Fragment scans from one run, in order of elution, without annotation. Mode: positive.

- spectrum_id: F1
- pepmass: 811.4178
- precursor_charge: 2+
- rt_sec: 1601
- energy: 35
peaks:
1222.559   0.042
1221.500   0.064
1165.603   0.111
1164.544   0.153
1066.561   0.038
1065.460   0.069
994.379   0.035
801.700   0.057
793.587   0.056
788.983   0.052
788.096   0.161
737.579   0.129
736.579   1.000
727.683   0.035
722.612   0.128
680.972   0.081
680.101   0.457
666.040   0.123
END

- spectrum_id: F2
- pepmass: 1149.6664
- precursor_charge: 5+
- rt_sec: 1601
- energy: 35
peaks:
1762.885   0.085
1543.101   0.081
1516.768   0.347
1515.848   0.092
1489.135   0.087
1467.698   0.092
1385.181   0.083
1384.267   0.090
1378.766   0.086
1359.934   0.080
1334.347   0.097
1333.517   0.135
1327.362   0.342
1322.983   0.082
1286.503   0.078
1284.879   1.000
1279.617   0.129
1275.725   0.073
1250.379   0.066
1249.534   0.070
1235.902   0.077
1175.821   0.175
1126.881   0.749
1123.428   0.077
1110.924   0.066
1110.317   0.111
1106.788   0.116
1104.592   0.076
1084.621   0.142
1071.603   0.064
1061.247   0.168
1011.480   0.115
959.990   0.135
924.639   0.085
609.458   0.094
593.439   0.068
END

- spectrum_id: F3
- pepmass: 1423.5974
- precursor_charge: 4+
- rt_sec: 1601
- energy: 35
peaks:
1582.176   0.422
1425.932   0.641
1255.110   1.000
1191.709   0.277
1179.770   0.604
1092.048   0.285
880.052   0.775
554.104   0.690
END

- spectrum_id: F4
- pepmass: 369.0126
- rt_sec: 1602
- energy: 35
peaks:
353.017   0.380
351.156   0.101
350.278   0.102
327.192   0.086
325.070   0.051
324.322   0.032
303.063   0.053
214.981   0.085
197.115   0.049
154.909   1.000
END

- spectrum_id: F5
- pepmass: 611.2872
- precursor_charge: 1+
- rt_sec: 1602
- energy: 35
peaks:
593.214   0.047
592.242   0.039
579.243   0.118
578.184   0.382
450.223   0.217
449.211   1.000
448.281   0.494
437.192   0.126
436.309   0.082
435.301   0.035
399.309   0.170
398.261   0.988
397.259   0.386
369.195   0.087
368.169   0.044
367.223   0.041
366.294   0.154
365.260   0.077
237.255   0.053
236.217   0.068
224.038   0.030
196.211   0.054
195.093   0.145
END

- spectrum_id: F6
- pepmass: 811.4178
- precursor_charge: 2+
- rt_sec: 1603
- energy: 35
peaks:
1222.486   0.047
1221.559   0.059
1165.541   0.092
1164.485   0.159
1066.553   0.042
1065.457   0.075
994.394   0.042
802.071   0.037
793.960   0.042
793.190   0.067
788.637   0.109
787.859   0.098
737.572   0.188
736.563   1.000
727.638   0.044
723.477   0.034
722.614   0.116
680.968   0.101
680.089   0.456
666.086   0.116
308.277   0.034
END

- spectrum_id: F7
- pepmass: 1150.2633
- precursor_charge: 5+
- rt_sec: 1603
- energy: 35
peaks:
1762.978   0.092
1665.295   0.175
1612.984   0.086
1516.615   0.296
1472.872   0.182
1467.690   0.209
1431.562   0.081
1385.113   0.071
1380.241   0.075
1361.428   0.083
1360.705   0.171
1333.652   0.174
1327.378   0.604
1284.961   1.000
1279.750   0.370
1274.017   0.077
1256.023   0.079
1235.945   0.182
1227.777   0.119
1176.248   0.137
1128.790   0.106
1127.583   0.117
1126.918   0.718
1123.625   0.084
1109.890   0.080
1101.218   0.104
1084.385   0.374
1061.276   0.089
1058.452   0.090
954.835   0.069
918.316   0.070
917.315   0.147
889.573   0.086
884.361   0.096
609.484   0.165
478.226   0.071
END

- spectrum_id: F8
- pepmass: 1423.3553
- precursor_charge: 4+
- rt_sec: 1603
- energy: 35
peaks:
1883.888   1.000
1296.639   0.332
1292.027   0.864
1169.878   0.129
1079.448   0.151
1031.288   0.172
1001.780   0.236
END

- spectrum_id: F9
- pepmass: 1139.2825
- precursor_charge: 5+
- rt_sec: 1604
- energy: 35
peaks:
1121.567   0.462
1081.627   1.000
1053.677   0.031
END

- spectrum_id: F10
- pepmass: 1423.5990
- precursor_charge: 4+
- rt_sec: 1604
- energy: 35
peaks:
1309.930   0.964
1292.050   0.513
1079.863   1.000
END

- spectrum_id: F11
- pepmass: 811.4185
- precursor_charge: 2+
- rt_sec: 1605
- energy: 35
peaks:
1222.584   0.039
1221.555   0.063
1166.632   0.038
1165.532   0.084
1164.510   0.141
1066.589   0.038
1065.479   0.073
994.470   0.042
801.670   0.055
794.001   0.043
793.172   0.077
789.152   0.039
788.076   0.164
737.544   0.174
736.575   1.000
727.893   0.053
723.541   0.034
722.611   0.123
681.130   0.097
680.076   0.423
666.621   0.074
665.810   0.058
END

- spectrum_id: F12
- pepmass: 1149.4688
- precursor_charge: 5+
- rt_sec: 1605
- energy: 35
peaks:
1909.712   0.123
1638.476   0.224
1637.274   0.157
1622.207   0.119
1581.436   0.159
1542.366   0.137
1472.996   0.166
1358.182   0.199
1335.507   0.148
1333.751   0.276
1333.068   0.222
1326.882   0.230
1322.565   0.130
1300.254   0.143
1285.218   0.156
1284.526   1.000
1278.304   0.163
1275.999   0.183
1245.170   0.264
1236.034   0.243
1227.423   0.307
1175.416   0.318
1131.626   0.240
1126.904   0.759
1110.629   0.177
1084.627   0.519
1083.760   0.135
1066.228   0.146
1037.669   0.131
1020.898   0.245
996.644   0.355
937.916   0.152
876.273   0.126
854.620   0.125
736.326   0.142
508.475   0.170
END

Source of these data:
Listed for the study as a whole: Allium tuberosum, Allium fistulosum x Allium tuberosum, Allium fistulosum, blank sample
Acquired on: LTQ-FT (Thermo Fisher Scientific)
This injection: tissue: leaf; cultivar: Nissatonegi; organism: Allium fistulosum
Project: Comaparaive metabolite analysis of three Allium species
